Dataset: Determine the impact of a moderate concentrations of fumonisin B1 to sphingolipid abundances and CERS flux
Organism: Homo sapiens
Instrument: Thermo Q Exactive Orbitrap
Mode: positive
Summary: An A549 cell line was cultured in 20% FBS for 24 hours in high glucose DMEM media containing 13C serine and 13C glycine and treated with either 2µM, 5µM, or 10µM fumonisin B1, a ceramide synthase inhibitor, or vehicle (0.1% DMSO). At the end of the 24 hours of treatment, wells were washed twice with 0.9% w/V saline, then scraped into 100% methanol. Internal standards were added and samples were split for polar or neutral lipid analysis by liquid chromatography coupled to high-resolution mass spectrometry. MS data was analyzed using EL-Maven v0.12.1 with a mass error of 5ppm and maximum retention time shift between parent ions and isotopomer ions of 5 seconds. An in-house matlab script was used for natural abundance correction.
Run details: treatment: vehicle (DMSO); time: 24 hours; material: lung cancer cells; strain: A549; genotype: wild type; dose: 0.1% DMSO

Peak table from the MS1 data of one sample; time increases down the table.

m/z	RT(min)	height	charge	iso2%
498.401	6.60	5.9e5	1	-
269.248	6.60	1.9e5	1	-
634.453	6.63	1.7e5	1	-
356.247	6.64	2.0e5	1	-
312.254	6.66	2.3e5	1	-
454.375	6.67	6.2e5	1	-
329.317	6.70	6.2e5	1	-
590.427	6.70	1.6e5	1	-
329.211	6.71	5.0e5	1	-
313.322	6.71	3.0e5	-	-
732.548	6.71	2.7e5	1	-
345.185	6.71	1.7e5	-	-
500.278	6.73	7.1e5	1	9
313.159	6.74	2.5e5	1	-
410.348	6.75	7.3e5	1	11
487.356	6.75	3.9e5	-	-
403.233	6.76	1.0e6	1	2
494.325	6.76	5.2e5	1	-
546.401	6.76	2.0e5	1	-
688.521	6.76	3.5e5	1	-
444.299	6.76	2.4e5	1	-
488.326	6.76	2.2e5	1	-
355.285	6.76	1.6e5	-	-
287.222	6.78	4.3e5	1	-
304.248	6.79	4.2e5	1	-
297.164	6.80	7.3e5	1	-
414.358	6.80	4.6e5	1	-
459.266	6.80	2.6e5	1	-
332.201	6.80	1.6e5	1	-
397.332	6.81	3.9e5	1	-
517.330	6.82	2.3e5	-	-
310.238	6.82	2.1e5	1	-
452.278	6.82	1.9e5	1	-
366.322	6.83	6.5e5	1	-
445.309	6.83	2.3e5	-	-
335.254	6.83	1.7e5	1	-
644.495	6.83	4.9e5	1	6
349.295	6.83	2.4e5	1	-
502.374	6.83	2.1e5	1	-
400.342	6.83	1.6e5	1	-
267.175	6.83	1.6e5	1	-
363.197	6.85	6.9e5	-	-
385.179	6.85	3.0e5	-	-
301.216	6.86	2.6e5	1	-
269.190	6.86	1.5e5	1	-
299.201	6.89	9.2e5	1	-
600.469	6.89	7.3e5	1	4
309.279	6.89	3.5e5	1	-
316.227	6.89	2.8e5	1	-
416.337	6.89	2.0e5	1	-
544.341	6.90	4.8e5	1	5
348.275	6.90	2.0e5	1	-
322.295	6.91	4.7e5	1	-
316.285	6.91	3.6e5	1	-
509.338	6.92	7.2e5	1	-
305.269	6.92	3.5e5	1	16
486.350	6.92	1.8e5	-	-
482.325	6.92	1.8e5	1	-
504.335	6.93	1.9e5	1	-
311.180	6.94	7.7e5	1	-
556.443	6.94	7.2e5	1	6
283.263	6.94	7.0e5	1	-
365.266	6.94	3.0e5	1	-
343.284	6.94	2.4e5	1	-
265.253	6.95	1.7e5	1	-
614.333	6.96	3.6e5	1	-
592.351	6.97	1.4e6	1	5
574.340	6.97	8.2e5	1	4
609.378	6.97	3.1e5	1	-
332.321	6.97	2.0e5	1	-
746.563	6.97	1.8e5	1	-
526.293	6.98	5.0e5	1	13
524.275	6.99	4.1e5	1	11
539.312	6.99	3.9e5	1	-
328.321	6.99	3.5e5	1	25
311.294	7.00	1.6e6	1	2
289.323	7.00	1.6e6	1	-
306.328	7.00	3.8e5	-	-
467.291	7.00	2.2e5	1	-
329.316	7.01	5.0e5	1	-
261.243	7.01	4.4e5	1	-
512.416	7.02	8.6e5	1	4
300.290	7.02	4.1e5	1	16
282.279	7.02	1.5e5	1	15
520.341	7.04	2.5e5	1	-
572.335	7.04	1.5e5	1	-
544.341	7.05	8.3e5	1	5
568.340	7.05	3.3e5	1	-
702.537	7.06	2.3e5	-	-
372.160	7.06	2.1e5	1	-
315.175	7.07	1.6e6	1	2
348.275	7.07	5.1e5	1	-
311.180	7.08	8.3e5	1	4
526.317	7.08	6.5e5	1	4
468.390	7.09	9.1e5	1	7
486.325	7.09	8.3e5	1	4
332.321	7.09	2.6e5	1	-
521.362	7.09	2.3e5	1	-
548.299	7.09	1.6e5	1	-
313.274	7.10	1.9e5	1	-
658.511	7.11	3.2e5	1	-
400.343	7.11	2.5e5	1	-
526.294	7.12	8.7e5	1	11
524.276	7.14	6.5e5	1	8
530.288	7.14	5.5e5	1	11
269.248	7.14	4.4e5	1	-
402.358	7.14	3.1e5	1	-
285.243	7.14	2.6e5	1	-
393.181	7.14	2.1e5	1	-
379.321	7.14	2.0e5	1	-
496.341	7.15	1.5e6	1	4
518.323	7.16	1.6e5	1	-
330.246	7.17	2.0e6	1	4
424.364	7.17	1.2e6	1	-
331.331	7.17	4.2e5	1	-
308.343	7.17	1.9e5	-	-
480.158	7.17	1.8e5	1	17
463.131	7.17	1.8e5	1	19
258.279	7.17	5.7e5	1	-
352.228	7.17	1.8e5	-	-
614.485	7.18	4.5e5	1	-
228.232	7.20	2.4e5	1	-
528.309	7.20	1.7e5	1	12
390.170	7.21	1.1e6	1	3
412.152	7.21	1.6e5	1	-
372.160	7.22	3.9e5	1	-
454.293	7.23	2.6e5	1	10
570.458	7.24	5.9e5	1	5
363.311	7.24	5.0e5	1	-
380.337	7.25	1.6e6	-	-
381.337	7.25	7.6e5	1	-
398.363	7.25	3.7e5	1	14
399.359	7.25	2.3e5	1	-
385.293	7.25	2.0e5	1	-
570.356	7.28	3.2e5	1	-
351.172	7.28	1.8e5	1	-
416.337	7.29	2.1e5	1	-
360.362	7.30	2.4e5	1	-
504.309	7.30	2.0e5	1	-
360.232	7.31	2.8e5	1	-
353.130	7.32	1.4e6	1	7
646.368	7.32	6.6e5	1	13
526.432	7.32	6.4e5	1	12
651.324	7.32	6.0e5	1	14
289.274	7.32	3.0e5	1	-
297.164	7.32	1.8e5	1	-
518.322	7.33	1.3e6	1	6
346.274	7.33	3.3e5	1	-
524.335	7.33	1.8e5	1	-
356.262	7.34	3.6e5	1	-
601.336	7.34	1.7e5	1	-
320.171	7.35	1.8e6	-	-
319.284	7.35	1.4e6	1	2
341.266	7.35	4.0e5	1	-
306.301	7.35	2.5e5	-	-
394.353	7.35	2.4e5	1	-
383.316	7.35	1.7e5	-	-
400.342	7.35	1.7e5	1	-
526.315	7.36	1.7e5	1	25
327.326	7.36	1.6e5	1	-
522.356	7.37	1.4e6	1	4
529.325	7.37	3.5e5	-	-
346.180	7.37	2.9e5	1	-
546.356	7.37	2.2e5	1	-
383.352	7.38	6.6e5	1	-
365.342	7.38	2.9e5	1	-
528.309	7.38	2.6e5	-	-
544.338	7.38	1.6e5	1	-
405.334	7.38	3.7e5	1	-
400.379	7.38	2.7e5	1	-
242.284	7.39	2.0e5	-	-
397.368	7.39	1.8e5	1	-
454.293	7.40	5.5e5	1	15
482.406	7.40	5.4e5	1	-
336.326	7.40	1.9e5	1	-
321.206	7.42	1.9e5	1	-
480.309	7.45	1.1e6	1	10
350.327	7.45	2.1e5	-	-
297.240	7.45	6.5e5	1	-
504.309	7.45	3.9e5	1	8
292.285	7.46	1.3e6	1	-
438.379	7.49	3.9e5	1	-
283.263	7.49	3.3e5	1	-
492.324	7.50	1.5e6	1	5
475.298	7.50	7.5e5	1	5
497.280	7.50	1.8e5	1	-
329.190	7.52	3.2e5	1	-
352.321	7.53	1.7e5	1	-
544.338	7.54	5.1e5	1	-
550.351	7.54	2.0e5	1	-
515.388	7.55	6.9e5	1	4
253.214	7.55	3.2e5	1	-
299.258	7.55	2.5e5	-	-
303.232	7.56	2.1e5	1	-
250.086	7.56	2.0e5	1	-
379.238	7.57	7.4e5	1	-
255.232	7.58	5.1e5	1	-
716.553	7.58	1.8e5	1	-
453.394	7.59	2.3e5	1	-
269.190	7.61	1.9e5	1	-
